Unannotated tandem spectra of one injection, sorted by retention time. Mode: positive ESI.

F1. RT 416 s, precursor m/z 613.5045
data = [(87.0391, 59), (108.0823, 54), (163.9530, 47), (166.1303, 57), (191.0207, 70), (203.0865, 115), (217.1023, 113), (275.0903, 66), (291.2086, 45), (299.0923, 56), (308.1163, 48), (308.2837, 47), (310.8612, 54), (371.1137, 54), (389.2826, 57), (468.2847, 48), (481.2272, 95), (537.4999, 48), (558.0256, 52), (566.0161, 50), (610.0857, 160), (610.3983, 54), (610.5972, 54), (610.7377, 48), (610.9326, 56), (611.2111, 79), (611.4852, 348), (613.5004, 1000)]

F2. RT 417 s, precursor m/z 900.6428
data = [(79.0157, 140), (99.0776, 238), (101.0558, 176), (115.0716, 254), (137.1021, 150), (169.0753, 135), (175.1299, 275), (186.1253, 145), (215.1496, 166), (263.1725, 212), (273.1843, 233), (322.2198, 161), (329.1935, 130), (330.1830, 155), (397.3874, 130), (429.2745, 171), (431.2692, 145), (446.2902, 212), (502.0165, 155), (580.8599, 150), (621.4160, 176), (679.4559, 326), (793.0093, 130), (795.5423, 176), (897.7001, 212), (898.6300, 145), (898.6653, 140), (900.6436, 1000)]

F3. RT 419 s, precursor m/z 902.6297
data = [(81.0657, 20), (87.0396, 15), (99.0751, 16), (157.0950, 16), (157.1171, 21), (191.0929, 17), (215.0963, 20), (215.1442, 16), (244.1668, 82), (271.1387, 17), (273.1855, 31), (287.1951, 16), (291.2119, 34), (310.7072, 19), (340.9948, 23), (505.3386, 36), (563.3839, 29), (621.3778, 17), (621.4113, 19), (621.4656, 16), (679.5148, 16), (737.4975, 49), (899.6237, 27), (899.9224, 18), (900.1501, 66), (900.3876, 16), (900.6616, 117), (902.6221, 1000)]

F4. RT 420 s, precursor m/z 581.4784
data = [(152.1217, 42), (155.1403, 49), (162.0326, 57), (165.1265, 50), (171.1377, 45), (217.0135, 49), (245.9330, 45), (262.1255, 56), (267.1511, 89), (270.0455, 52), (275.1610, 42), (282.2784, 42), (295.2330, 52), (300.9514, 52), (324.2931, 63), (351.9598, 49), (369.0942, 56), (505.4928, 47), (548.2144, 42), (558.0308, 43), (564.5380, 70), (575.0425, 43), (578.6520, 75), (579.1816, 42), (579.2743, 50), (579.3137, 70), (579.4958, 122), (581.4741, 1000)]

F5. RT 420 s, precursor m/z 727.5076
data = [(115.0685, 106), (133.0878, 99), (137.1305, 114), (177.9783, 95), (264.1616, 102), (313.1715, 117), (317.0583, 110), (382.2827, 91), (438.2896, 110), (441.0078, 106), (530.4745, 99), (551.5180, 178), (559.6807, 110), (608.3943, 117), (618.1586, 102), (664.4635, 163), (665.4735, 394), (685.4432, 197), (686.4434, 182), (723.6052, 95), (724.5969, 106), (724.8184, 110), (724.9946, 155), (725.1514, 186), (725.5009, 769), (725.6006, 519), (725.8333, 432), (727.5051, 1000)]

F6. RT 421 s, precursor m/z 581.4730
data = [(114.0846, 35), (173.0708, 28), (175.1324, 28), (185.0035, 33), (195.1014, 33), (198.9964, 29), (229.9538, 29), (243.9728, 28), (263.2320, 33), (267.0826, 28), (281.2499, 43), (295.0986, 30), (295.1459, 35), (315.1950, 37), (329.1584, 41), (337.1074, 101), (411.3705, 48), (447.0289, 29), (483.2473, 33), (558.0063, 49), (564.5123, 55), (567.5411, 29), (570.9647, 34), (578.6619, 126), (579.2783, 46), (579.3523, 56), (579.5027, 193), (581.4766, 1000)]

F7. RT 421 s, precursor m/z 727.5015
data = [(123.0363, 69), (186.1204, 72), (221.1380, 84), (227.2074, 66), (277.2198, 64), (302.2046, 66), (311.2798, 66), (339.1870, 72), (389.2012, 72), (411.2036, 74), (440.2213, 87), (496.2544, 82), (535.3278, 77), (542.3411, 77), (592.9149, 69), (597.1077, 72), (607.3866, 113), (608.3789, 66), (666.4565, 72), (685.4319, 238), (687.4422, 128), (723.5751, 138), (724.1728, 72), (725.1750, 248), (725.4981, 338), (725.5923, 399), (725.8308, 389), (727.5100, 1000)]

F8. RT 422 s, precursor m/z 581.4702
data = [(83.0815, 48), (109.0608, 41), (130.9932, 53), (173.0081, 48), (174.0771, 61), (185.1498, 56), (191.0293, 44), (199.1849, 43), (217.1532, 38), (250.2551, 39), (262.2551, 67), (263.2495, 41), (298.1343, 39), (309.2716, 39), (381.1642, 41), (395.3692, 84), (396.4000, 46), (411.3680, 79), (414.3647, 41), (474.1387, 44), (536.5246, 41), (544.9203, 48), (558.0248, 100), (562.5103, 92), (565.5457, 48), (578.6610, 87), (579.5062, 99), (581.4771, 1000)]

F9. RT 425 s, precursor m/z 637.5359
data = [(85.0239, 42), (123.0780, 54), (125.0634, 80), (157.9812, 40), (174.9941, 44), (235.1101, 50), (244.1648, 54), (265.1079, 40), (270.0770, 42), (291.1637, 54), (295.0777, 64), (321.1700, 42), (323.0257, 48), (325.1979, 88), (423.3294, 106), (430.9394, 44), (477.3130, 46), (478.3201, 68), (489.3477, 48), (519.4391, 42), (600.3141, 56), (612.3997, 42), (612.9930, 40), (627.2816, 40), (634.0884, 54), (635.1497, 56), (635.5231, 66), (637.5416, 1000)]

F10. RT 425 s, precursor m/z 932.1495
data = [(108.0738, 46), (175.1319, 58), (206.1360, 30), (215.1472, 30), (237.1892, 28), (257.2191, 34), (273.6939, 36), (274.0135, 38), (321.1463, 51), (337.1004, 39), (389.7819, 29), (446.2919, 41), (447.3033, 45), (601.0288, 29), (652.3872, 30), (656.0418, 33), (678.2603, 48), (680.4657, 40), (738.5063, 35), (795.5156, 50), (795.5883, 29), (928.6577, 40), (928.7719, 38), (929.1717, 81), (929.6455, 94), (929.7408, 29), (930.6409, 133), (932.1465, 1000)]

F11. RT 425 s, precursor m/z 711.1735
data = [(99.0757, 294), (108.0836, 126), (115.9527, 78), (117.0885, 178), (123.1195, 85), (137.1035, 156), (154.9811, 85), (200.1158, 83), (203.9748, 73), (204.0236, 88), (215.1656, 183), (234.8339, 73), (235.1558, 128), (261.1383, 90), (273.2010, 85), (327.2519, 88), (365.1357, 1000), (366.1362, 387), (367.1407, 116), (456.3339, 108), (677.4676, 78), (687.0252, 75), (707.4874, 156), (707.5831, 792), (707.6669, 113), (708.5814, 628), (709.4636, 78), (709.5723, 153)]

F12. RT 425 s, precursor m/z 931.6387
data = [(115.0734, 64), (186.1222, 33), (212.0311, 23), (228.1060, 28), (229.8193, 42), (252.1601, 28), (255.0184, 43), (273.1834, 24), (331.2099, 33), (365.1339, 37), (454.3095, 23), (477.3221, 30), (554.8632, 25), (563.3776, 24), (592.3728, 34), (765.4187, 25), (777.5332, 23), (778.0409, 30), (796.5562, 23), (837.9473, 32), (868.8560, 35), (896.1458, 31), (915.3748, 23), (924.2665, 35), (928.1513, 53), (929.1610, 67), (929.6577, 44), (931.6439, 1000)]

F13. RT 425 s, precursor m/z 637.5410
data = [(137.0933, 34), (166.1250, 34), (169.0405, 39), (195.0693, 47), (217.1051, 42), (231.0825, 52), (233.1705, 36), (244.9986, 52), (249.0164, 49), (280.2635, 50), (281.2208, 42), (283.2517, 36), (325.1962, 66), (337.1082, 102), (353.0207, 52), (356.3239, 39), (357.2439, 55), (411.3521, 60), (521.5223, 55), (549.7890, 39), (571.6357, 36), (574.5123, 36), (577.0367, 42), (590.6042, 36), (608.2087, 39), (634.7468, 42), (635.5261, 71), (637.5410, 1000)]

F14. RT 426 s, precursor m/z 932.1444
data = [(87.0403, 35), (115.0774, 25), (117.0879, 23), (127.0695, 26), (139.1408, 19), (175.1299, 56), (177.1149, 25), (186.1254, 22), (216.1573, 28), (406.2390, 22), (445.2168, 19), (466.8238, 28), (505.3283, 24), (505.8379, 22), (521.8334, 23), (563.3823, 25), (659.0735, 22), (739.5244, 25), (826.4575, 19), (880.6160, 20), (884.7437, 20), (921.1304, 25), (929.1580, 76), (929.6647, 104), (930.0687, 22), (930.1738, 78), (930.6443, 94), (932.1455, 1000)]

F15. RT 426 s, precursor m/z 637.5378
data = [(81.0586, 51), (132.0993, 46), (197.0811, 71), (211.0254, 36), (219.9952, 38), (236.0863, 36), (244.1130, 43), (251.0698, 41), (274.9893, 41), (292.0829, 46), (337.1033, 61), (365.1374, 40), (390.1962, 46), (425.3260, 54), (505.3219, 41), (515.7743, 51), (520.9614, 43), (564.5510, 49), (576.3572, 53), (577.5247, 40), (580.3640, 48), (601.4951, 40), (607.3876, 38), (621.5261, 45), (635.3905, 53), (635.4282, 48), (635.5193, 48), (637.5384, 1000)]

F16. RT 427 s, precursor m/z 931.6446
data = [(118.0901, 22), (173.0753, 20), (186.1210, 28), (214.1527, 21), (215.1397, 21), (262.1974, 20), (311.0765, 16), (369.3414, 17), (390.2589, 18), (456.9368, 16), (463.6805, 19), (476.3196, 22), (537.2122, 16), (541.4089, 27), (563.3839, 57), (621.4146, 19), (622.4410, 22), (679.4481, 32), (680.4601, 22), (694.1477, 17), (737.5112, 25), (850.0318, 16), (865.5729, 16), (920.6867, 28), (921.1592, 20), (929.1702, 112), (929.6547, 61), (931.6442, 1000)]

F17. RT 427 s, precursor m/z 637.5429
data = [(99.0399, 64), (117.0854, 37), (138.0638, 35), (153.0557, 44), (163.0494, 40), (194.0814, 35), (202.0155, 40), (237.0751, 35), (243.1014, 50), (261.1074, 38), (261.1361, 37), (293.1194, 64), (325.2091, 64), (409.1280, 35), (410.1092, 38), (410.3900, 40), (424.2554, 35), (430.3947, 53), (466.3418, 40), (473.0480, 38), (553.8478, 50), (558.0371, 41), (634.4139, 65), (634.5107, 38), (634.7480, 40), (634.8821, 41), (635.5552, 38), (637.5391, 1000)]

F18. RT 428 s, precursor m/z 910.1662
data = [(99.0749, 220), (101.0915, 370), (108.0814, 234), (115.0710, 115), (117.0876, 465), (137.1036, 163), (157.1206, 451), (158.1192, 113), (166.1243, 370), (175.1326, 1000), (195.1478, 396), (204.1528, 257), (224.1652, 176), (233.1723, 525), (262.1941, 467), (271.2018, 197), (273.2017, 110), (291.2178, 378), (291.7171, 110), (309.2322, 144), (320.2358, 362), (349.2557, 218), (349.7563, 113), (407.3046, 123), (483.3678, 108), (600.4292, 121), (658.4871, 142), (715.5142, 118)]

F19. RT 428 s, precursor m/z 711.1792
data = [(87.0374, 146), (101.0939, 134), (108.0792, 134), (117.0870, 348), (173.1262, 107), (175.1319, 298), (186.1207, 134), (195.1470, 98), (214.1400, 95), (215.1459, 250), (229.1385, 92), (233.1707, 92), (234.1733, 92), (237.1318, 98), (273.1676, 92), (279.2038, 131), (302.2094, 92), (365.0881, 128), (365.1353, 1000), (366.1398, 586), (389.2663, 98), (505.3327, 152), (513.8640, 110), (666.9942, 116), (707.5807, 601), (708.5833, 312), (709.4232, 104), (709.5881, 289)]

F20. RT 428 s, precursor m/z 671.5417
data = [(170.9749, 74), (177.1684, 59), (217.1886, 56), (227.8152, 69), (270.2184, 49), (299.9432, 49), (311.3022, 66), (331.9588, 61), (357.0948, 64), (357.1489, 56), (365.1324, 92), (372.2417, 49), (386.2183, 87), (403.9779, 69), (413.2535, 66), (457.3458, 92), (467.2985, 51), (506.3004, 56), (539.1364, 69), (590.9128, 54), (590.9970, 51), (609.9977, 49), (646.0224, 49), (655.5980, 49), (668.5145, 51), (669.3220, 59), (669.5182, 253), (671.5346, 1000)]

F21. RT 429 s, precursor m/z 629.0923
data = [(135.1105, 80), (143.0669, 86), (153.0221, 97), (154.0536, 89), (155.0725, 172), (157.1028, 123), (157.1155, 132), (174.0752, 83), (193.7755, 284), (203.0918, 100), (204.0917, 86), (232.1078, 341), (233.1357, 83), (233.1703, 126), (262.1277, 160), (290.1467, 77), (306.2041, 117), (328.1870, 186), (438.2833, 83), (438.7847, 86), (509.5385, 95), (525.3369, 135), (551.5198, 80), (563.3542, 89), (603.8258, 86), (621.4131, 158), (625.5294, 83), (629.0980, 1000)]

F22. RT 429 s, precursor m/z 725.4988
data = [(87.0396, 314), (157.1213, 304), (173.1202, 157), (175.1246, 215), (185.0013, 204), (213.0765, 162), (213.1131, 215), (244.1622, 167), (317.1599, 167), (328.1786, 304), (365.1358, 225), (380.2373, 162), (386.2238, 277), (447.2964, 204), (481.3674, 230), (495.2680, 319), (551.3265, 529), (552.3262, 209), (607.3942, 586), (608.4086, 466), (628.5954, 167), (663.4526, 1000), (664.4561, 503), (685.4370, 565), (705.9836, 188), (718.5012, 173), (723.4000, 162), (723.5684, 267)]

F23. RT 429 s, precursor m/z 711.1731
data = [(99.0757, 127), (111.0772, 103), (117.0890, 297), (157.1251, 173), (175.1307, 247), (195.1490, 180), (206.1387, 263), (235.1576, 120), (273.1883, 147), (291.2121, 120), (292.2181, 147), (365.1027, 193), (365.1394, 1000), (366.1407, 677), (367.1497, 517), (485.8312, 113), (545.7278, 140), (621.4242, 250), (630.0527, 117), (667.9833, 110), (679.4548, 140), (680.4707, 177), (699.1202, 113), (707.4886, 110), (707.5898, 437), (708.4806, 107), (708.5688, 470), (709.5861, 387)]

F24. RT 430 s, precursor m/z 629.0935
data = [(117.9584, 71), (175.1262, 80), (215.1437, 78), (232.1104, 120), (233.1303, 147), (273.1808, 140), (290.1580, 111), (291.1987, 73), (313.1619, 60), (327.1885, 100), (328.7003, 96), (351.2103, 67), (365.1408, 91), (387.7403, 85), (408.7586, 65), (409.2679, 78), (414.2304, 73), (461.3370, 62), (465.2162, 69), (496.3273, 91), (505.3421, 62), (513.7901, 65), (539.2737, 65), (587.9709, 80), (588.5505, 62), (625.5170, 118), (626.7515, 76), (629.0944, 1000)]

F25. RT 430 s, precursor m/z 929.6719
data = [(117.0870, 144), (178.0977, 191), (186.1251, 158), (233.1738, 237), (244.1644, 498), (273.1891, 149), (331.2286, 274), (337.1861, 116), (351.1328, 144), (359.0130, 149), (371.1033, 140), (389.2527, 186), (435.2648, 140), (447.2946, 228), (448.3690, 167), (471.1970, 135), (531.7740, 140), (533.8242, 140), (563.3761, 167), (621.3790, 200), (673.5530, 121), (679.4519, 395), (737.5016, 135), (738.5026, 158), (795.5404, 298), (805.5372, 149), (890.4670, 140), (929.6661, 1000)]

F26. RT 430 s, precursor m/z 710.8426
data = [(83.0805, 91), (87.0380, 68), (99.0766, 51), (101.0912, 70), (117.0860, 210), (137.1028, 54), (157.1173, 141), (159.1386, 49), (166.1273, 49), (173.1216, 53), (175.1320, 158), (195.1467, 74), (195.7994, 149), (196.1399, 58), (206.1411, 99), (215.1484, 63), (233.1762, 134), (234.8330, 77), (254.1871, 65), (337.1022, 51), (365.1360, 1000), (366.1365, 249), (367.1308, 52), (447.2929, 69), (456.3253, 78), (707.5039, 72), (707.5782, 260), (708.5897, 129)]

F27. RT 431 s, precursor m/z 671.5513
data = [(83.0702, 46), (146.1100, 54), (147.1125, 46), (158.9831, 50), (191.0990, 58), (211.0941, 50), (217.0965, 69), (233.1081, 77), (255.0780, 60), (265.1673, 56), (299.1647, 52), (312.3000, 52), (320.1464, 60), (359.0973, 69), (362.2990, 100), (402.9695, 52), (439.3498, 50), (469.0743, 54), (473.3169, 81), (475.4727, 67), (586.3712, 54), (607.9880, 65), (623.0446, 52), (654.9061, 48), (668.6092, 67), (669.3250, 129), (669.5222, 50), (671.5433, 1000)]

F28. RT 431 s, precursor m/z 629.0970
data = [(155.0751, 143), (175.1309, 114), (186.1238, 67), (195.1492, 65), (213.1279, 65), (215.1429, 92), (216.1005, 55), (261.1248, 131), (303.2075, 51), (321.1635, 57), (328.1619, 65), (329.1758, 61), (357.7062, 88), (363.1416, 53), (366.1770, 57), (371.0069, 67), (380.2377, 75), (503.8016, 57), (505.3386, 71), (516.0108, 71), (525.3674, 51), (549.0410, 53), (564.0160, 63), (587.9955, 55), (589.3528, 55), (621.4308, 59), (626.4377, 51), (629.0981, 1000)]

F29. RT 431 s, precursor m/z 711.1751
data = [(87.0401, 135), (97.0548, 99), (115.0676, 127), (117.0864, 209), (133.0817, 146), (137.1036, 149), (166.1277, 141), (173.1106, 110), (175.1317, 281), (176.7885, 124), (233.1754, 320), (233.7944, 116), (253.8424, 113), (259.8508, 99), (293.1993, 102), (298.0738, 105), (301.1974, 124), (331.2362, 113), (349.2584, 132), (365.1372, 1000), (366.1383, 507), (456.8137, 99), (472.6995, 99), (563.3705, 165), (707.5914, 223), (708.5967, 182), (709.4824, 196), (709.5712, 143)]

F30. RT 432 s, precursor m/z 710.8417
data = [(81.0235, 91), (87.0394, 109), (108.0829, 99), (117.0883, 158), (137.1032, 98), (175.1305, 219), (195.1471, 67), (195.8046, 80), (196.1384, 106), (215.1505, 122), (233.1757, 62), (240.8287, 66), (244.1588, 168), (253.8460, 107), (255.0619, 59), (273.1859, 102), (291.2157, 90), (299.2166, 56), (365.1389, 1000), (366.1407, 288), (367.1436, 152), (483.3531, 69), (621.4154, 69), (677.4594, 67), (679.4565, 88), (707.4810, 149), (707.5753, 299), (708.5930, 109)]

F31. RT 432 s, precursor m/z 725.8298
data = [(83.0813, 115), (115.0694, 121), (117.0878, 215), (157.1187, 178), (174.0677, 163), (215.1581, 121), (232.1266, 112), (287.1968, 127), (291.2161, 139), (328.6656, 175), (364.2462, 106), (371.2465, 118), (377.2236, 112), (409.7719, 121), (445.2781, 109), (495.2764, 145), (496.3270, 251), (551.3320, 127), (607.3956, 184), (632.9498, 124), (663.4534, 281), (664.4590, 360), (668.9512, 118), (685.4262, 157), (686.7103, 109), (718.1829, 121), (720.1293, 130), (725.8323, 1000)]

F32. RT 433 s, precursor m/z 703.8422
data = [(87.0387, 58), (101.0922, 143), (117.0867, 320), (117.9558, 55), (137.1042, 261), (157.1204, 77), (166.1288, 60), (175.1306, 293), (176.1373, 68), (193.0631, 56), (215.1472, 81), (227.0108, 55), (233.1685, 90), (244.1711, 60), (249.1634, 55), (291.2114, 58), (310.2799, 70), (337.1057, 77), (338.1767, 66), (365.1375, 1000), (366.1357, 194), (367.2630, 117), (387.2769, 62), (541.3938, 71), (545.4729, 56), (600.4285, 71), (640.4362, 62), (661.4073, 56)]

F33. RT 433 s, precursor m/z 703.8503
data = [(79.0630, 49), (99.0767, 49), (101.0913, 223), (108.0788, 153), (115.0658, 65), (117.0890, 488), (137.1023, 182), (157.1232, 49), (166.1270, 144), (167.1286, 63), (175.1313, 133), (187.9954, 50), (195.1528, 79), (204.1511, 81), (215.0158, 49), (215.1652, 83), (233.1743, 169), (242.1010, 61), (309.2758, 52), (337.0985, 61), (349.2428, 56), (365.1384, 1000), (366.1377, 193), (367.2855, 56), (401.1216, 50), (407.2930, 83), (426.3217, 74), (551.4997, 50)]

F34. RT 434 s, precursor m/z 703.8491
data = [(85.0990, 57), (87.0395, 94), (97.0634, 46), (101.0916, 125), (108.0817, 283), (117.0879, 444), (118.0913, 50), (137.1068, 116), (157.1195, 125), (166.1267, 148), (167.9592, 55), (175.1323, 314), (216.1669, 43), (231.1585, 46), (233.1739, 333), (234.1792, 80), (303.1249, 59), (309.2224, 48), (309.2786, 48), (365.1371, 1000), (366.1388, 127), (367.2747, 66), (389.1975, 61), (409.4185, 57), (495.5312, 48), (573.0555, 53), (649.4661, 50), (673.0408, 45)]

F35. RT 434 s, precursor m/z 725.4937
data = [(99.0737, 90), (117.0886, 281), (175.1296, 153), (186.1175, 75), (206.1380, 149), (213.1240, 75), (224.1633, 79), (233.1736, 134), (267.1754, 77), (273.1878, 71), (286.8588, 116), (290.1534, 79), (350.1954, 79), (429.7969, 71), (466.8090, 90), (467.3033, 124), (496.8267, 90), (525.3479, 92), (551.3400, 155), (554.3762, 77), (607.3992, 104), (608.4005, 165), (663.4514, 369), (664.4554, 289), (682.4197, 81), (685.4503, 137), (686.4401, 79), (725.4937, 1000)]

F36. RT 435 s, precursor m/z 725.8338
data = [(99.0698, 47), (115.0751, 58), (117.0861, 78), (174.0706, 73), (186.1220, 45), (193.7702, 71), (203.0942, 69), (228.8106, 44), (251.0445, 65), (290.1603, 65), (357.2035, 51), (367.1426, 45), (438.2858, 77), (467.3137, 56), (495.2616, 85), (496.2670, 45), (505.3308, 47), (551.3301, 133), (551.3690, 45), (552.3320, 59), (607.3804, 86), (663.0438, 44), (663.4545, 181), (664.4677, 145), (665.4697, 50), (685.4378, 71), (686.4213, 66), (725.8305, 1000)]

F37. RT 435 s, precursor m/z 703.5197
data = [(87.0385, 101), (99.0764, 218), (108.0832, 387), (109.0799, 73), (117.0859, 512), (123.0785, 66), (137.1048, 264), (157.1189, 90), (166.1283, 136), (175.1268, 266), (195.1488, 196), (218.1407, 86), (233.1735, 288), (291.2234, 68), (305.0944, 83), (309.2722, 64), (349.2610, 86), (350.2633, 81), (365.1379, 1000), (366.1373, 68), (367.2688, 90), (383.1913, 66), (386.4500, 81), (473.2887, 66), (549.4714, 92), (599.4308, 70), (699.9865, 70), (701.3406, 75)]

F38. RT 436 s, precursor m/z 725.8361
data = [(101.0899, 78), (108.0808, 67), (117.0880, 58), (175.1318, 68), (186.1228, 131), (214.1137, 57), (262.1355, 62), (273.1837, 88), (302.2063, 64), (337.1103, 72), (386.2209, 57), (389.2471, 74), (438.2908, 63), (467.2957, 56), (507.4481, 55), (551.3173, 66), (552.3388, 63), (607.3910, 179), (608.4003, 60), (621.4222, 87), (663.4595, 242), (664.4552, 259), (665.4650, 57), (679.4701, 67), (680.0157, 56), (685.4120, 98), (724.2009, 61), (725.8314, 1000)]

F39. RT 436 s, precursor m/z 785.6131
data = [(108.0812, 96), (117.0859, 123), (121.0244, 67), (125.0684, 99), (166.1257, 167), (169.0846, 94), (221.1513, 67), (235.1604, 91), (244.1647, 67), (249.0634, 82), (253.8458, 85), (255.2221, 82), (291.2740, 70), (334.1225, 76), (445.2015, 99), (551.3375, 73), (579.5344, 85), (621.9385, 70), (623.3561, 73), (663.4450, 175), (724.3476, 79), (726.1588, 79), (759.0565, 79), (782.2534, 99), (783.5342, 143), (783.7388, 120), (783.8834, 149), (785.6157, 1000)]

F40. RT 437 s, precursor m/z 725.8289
data = [(121.0620, 53), (166.1258, 58), (175.0876, 55), (175.1312, 108), (209.0206, 61), (213.1151, 116), (233.1784, 61), (247.8241, 58), (291.2126, 53), (313.6818, 65), (351.2609, 55), (389.2527, 71), (447.2910, 93), (448.2441, 56), (495.2682, 136), (525.3447, 103), (607.3900, 158), (608.4020, 171), (641.4310, 70), (663.4573, 304), (664.4578, 176), (679.4510, 63), (685.4247, 248), (687.4491, 63), (720.1572, 58), (723.6302, 98), (724.1735, 194), (725.8322, 1000)]

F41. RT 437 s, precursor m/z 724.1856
data = [(99.0782, 278), (115.0709, 292), (115.9576, 250), (117.0897, 363), (157.1189, 264), (175.0842, 156), (213.1188, 420), (251.0211, 170), (290.1575, 236), (291.2195, 160), (365.1370, 321), (383.1365, 203), (387.7208, 175), (440.2110, 170), (496.3218, 283), (551.3339, 231), (552.3331, 198), (563.3797, 189), (580.9337, 165), (607.4056, 160), (608.4058, 217), (656.3624, 184), (663.4509, 1000), (664.4570, 467), (678.3580, 198), (679.4641, 193), (685.4325, 325), (686.4344, 255)]

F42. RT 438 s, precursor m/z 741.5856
data = [(81.0237, 74), (95.0804, 90), (102.0948, 74), (117.0876, 118), (203.1807, 84), (231.1071, 99), (233.1733, 238), (241.9813, 99), (244.1548, 74), (271.8305, 118), (325.9011, 108), (389.1870, 74), (429.7850, 74), (433.3052, 111), (434.3086, 139), (467.3067, 158), (467.8170, 139), (505.0036, 102), (523.4777, 84), (569.6884, 84), (590.8807, 77), (621.4267, 84), (699.0027, 77), (715.3527, 77), (738.7337, 105), (738.9554, 81), (739.6190, 96), (741.5847, 1000)]

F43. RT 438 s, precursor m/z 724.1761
data = [(101.0944, 213), (108.0809, 391), (110.0552, 241), (117.0937, 443), (151.1410, 190), (185.0373, 190), (191.1324, 172), (206.1387, 218), (213.7862, 241), (215.1546, 351), (233.1731, 195), (299.1559, 190), (306.1995, 184), (365.1358, 362), (467.3080, 195), (473.2801, 213), (552.3413, 328), (561.3215, 195), (607.3973, 414), (608.3853, 328), (663.4565, 1000), (664.4625, 408), (679.4588, 213), (685.4277, 253), (690.4653, 190), (690.9864, 178), (721.4760, 247), (721.5724, 213)]

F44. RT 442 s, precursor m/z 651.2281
data = [(337.1040, 1000), (338.1062, 145), (648.1037, 177), (648.4383, 180), (648.7758, 108), (649.1118, 57)]

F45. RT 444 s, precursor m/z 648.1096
data = [(337.1042, 1000), (338.1120, 84), (648.1076, 369)]

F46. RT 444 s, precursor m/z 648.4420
data = [(337.1046, 1000), (338.1058, 165), (648.4429, 369)]

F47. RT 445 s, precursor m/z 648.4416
data = [(337.1048, 1000), (338.1048, 76), (648.4410, 300)]

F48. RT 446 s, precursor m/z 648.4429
data = [(337.1033, 1000), (338.1094, 179), (648.4417, 576)]

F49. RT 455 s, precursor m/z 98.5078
data = [(85.9400, 46), (86.9991, 1000), (90.9403, 77), (93.9962, 55), (95.0047, 121), (96.0038, 614)]

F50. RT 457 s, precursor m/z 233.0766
data = [(104.9440, 98), (118.0345, 72), (134.9826, 108), (135.0118, 92), (148.9864, 72), (150.9614, 56), (160.9974, 62), (167.9490, 118), (168.9374, 174), (180.9982, 69), (185.9243, 72), (185.9570, 52), (190.9611, 59), (191.0309, 66), (193.1170, 62), (193.9741, 66), (196.9380, 69), (207.0604, 95), (208.9518, 75), (215.0215, 203), (226.9546, 82), (227.9550, 69), (228.9702, 108), (230.9187, 92), (233.0772, 1000)]

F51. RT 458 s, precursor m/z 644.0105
data = [(105.0372, 72), (149.0565, 109), (188.9159, 69), (212.9815, 72), (235.0044, 74), (282.8431, 69), (356.9599, 72), (374.3620, 64), (393.2531, 66), (396.8744, 66), (397.1162, 74), (398.1273, 85), (405.0105, 88), (456.3618, 72), (459.5069, 66), (472.3068, 69), (495.7744, 66), (498.3499, 85), (529.4934, 85), (534.1598, 90), (542.7665, 64), (551.0386, 77), (565.7653, 72), (577.3903, 90), (583.0281, 66), (587.6700, 66), (590.7593, 64), (644.0119, 1000)]

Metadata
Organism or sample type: Homo sapiens
Mass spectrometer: maXis
Sample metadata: material: skin; clinical group: healthy
Study: DrugMetabolism
